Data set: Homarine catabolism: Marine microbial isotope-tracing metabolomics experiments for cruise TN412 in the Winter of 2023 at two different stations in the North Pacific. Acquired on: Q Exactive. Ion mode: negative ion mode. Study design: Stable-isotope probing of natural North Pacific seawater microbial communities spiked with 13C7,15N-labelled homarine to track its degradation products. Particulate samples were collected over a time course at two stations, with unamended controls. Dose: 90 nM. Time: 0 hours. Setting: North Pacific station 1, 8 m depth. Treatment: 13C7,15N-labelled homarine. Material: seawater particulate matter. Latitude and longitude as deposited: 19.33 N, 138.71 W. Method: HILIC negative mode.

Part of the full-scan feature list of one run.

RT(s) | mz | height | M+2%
498 | 115.039 | 5.8e4 | -
498 | 164.065 | 4.6e4 | -
499 | 218.105 | 5.6e4 | -
499 | 116.034 | 4.7e4 | -
500 | 162.041 | 2.3e5 | -
500 | 212.018 | 5.4e4 | -
500 | 187.098 | 5.1e4 | -
501 | 110.024 | 5.8e4 | -
501 | 272.019 | 4.4e4 | -
502 | 116.024 | 1.8e5 | -
502 | 146.035 | 1.2e5 | -
502 | 61.027 | 8.1e4 | -
502 | 158.035 | 7.0e4 | -
502 | 135.970 | 6.8e4 | -
502 | 137.054 | 4.6e4 | -
502 | 152.082 | 4.5e4 | -
503 | 107.043 | 4.7e5 | -
503 | 96.056 | 2.3e5 | -
503 | 137.035 | 1.3e5 | -
503 | 61.017 | 1.2e5 | -
503 | 146.054 | 8.0e4 | -
503 | 85.040 | 5.1e4 | -
504 | 146.965 | 4.8e4 | -
506 | 96.044 | 5.4e4 | -
506 | 157.011 | 4.8e4 | -
506 | 115.003 | 4.4e4 | -
507 | 108.019 | 2.7e5 | -
507 | 134.071 | 1.8e5 | -
507 | 203.093 | 9.6e4 | -
507 | 76.003 | 7.3e4 | -
507 | 155.035 | 6.5e4 | -
507 | 73.016 | 6.5e4 | -
507 | 72.992 | 6.1e4 | -
507 | 176.057 | 5.8e4 | -
507 | 205.073 | 5.5e4 | -
507 | 131.043 | 4.4e4 | -
508 | 149.054 | 5.2e4 | -
508 | 178.073 | 4.6e4 | -
509 | 61.027 | 7.4e4 | -
509 | 109.005 | 5.2e4 | -
509 | 239.140 | 4.7e4 | -
509 | 61.017 | 2.2e5 | -
509 | 184.007 | 6.1e4 | -
509 | 187.073 | 5.0e4 | -
510 | 94.003 | 1.0e5 | -
510 | 199.062 | 4.4e4 | -
511 | 139.016 | 1.5e5 | -
511 | 74.024 | 1.4e5 | -
511 | 148.112 | 5.2e4 | -
511 | 79.956 | 5.0e4 | -
512 | 123.030 | 4.6e4 | -
517 | 74.993 | 4.8e5 | -
517 | 61.004 | 5.7e4 | -
520 | 96.976 | 1.0e5 | -
520 | 61.017 | 8.1e4 | -
520 | 337.906 | 5.7e4 | -
520 | 256.236 | 5.3e4 | -
520 | 137.940 | 4.4e4 | -
525 | 170.996 | 1.1e5 | -
525 | 290.017 | 4.7e4 | -
526 | 180.957 | 1.4e5 | -
527 | 154.947 | 8.1e4 | -
528 | 172.957 | 1.8e5 | -
528 | 246.930 | 7.1e4 | -
529 | 76.969 | 3.8e5 | -
529 | 180.052 | 1.7e5 | -
529 | 284.268 | 5.4e4 | -
531 | 117.045 | 4.5e4 | -
532 | 61.001 | 3.5e5 | -
532 | 214.081 | 1.5e5 | -
533 | 61.017 | 1.9e5 | -
533 | 76.987 | 1.7e5 | -
534 | 101.023 | 5.5e4 | -
534 | 84.044 | 4.9e4 | -
535 | 122.035 | 2.8e5 | -
535 | 186.078 | 1.9e5 | -
535 | 177.078 | 1.8e5 | -
535 | 121.040 | 1.6e5 | -
535 | 202.073 | 1.4e5 | -
535 | 162.078 | 8.9e4 | -
535 | 176.082 | 6.2e4 | -
535 | 158.046 | 6.0e4 | -
535 | 94.003 | 5.4e4 | -
535 | 115.029 | 5.1e4 | -
535 | 112.051 | 5.1e4 | -
535 | 84.027 | 5.0e4 | -
535 | 117.019 | 4.7e4 | -
535 | 200.057 | 4.7e4 | -
536 | 75.008 | 4.0e5 | -
536 | 191.057 | 4.5e4 | -
538 | 61.017 | 1.4e5 | -
538 | 141.000 | 1.0e5 | -
538 | 61.027 | 7.0e4 | -
540 | 121.051 | 4.6e5 | -
540 | 81.045 | 4.0e5 | -
540 | 131.035 | 3.6e5 | -
540 | 150.066 | 3.0e5 | -
540 | 138.066 | 1.9e5 | -
540 | 173.082 | 1.7e5 | -
540 | 102.055 | 1.4e5 | -
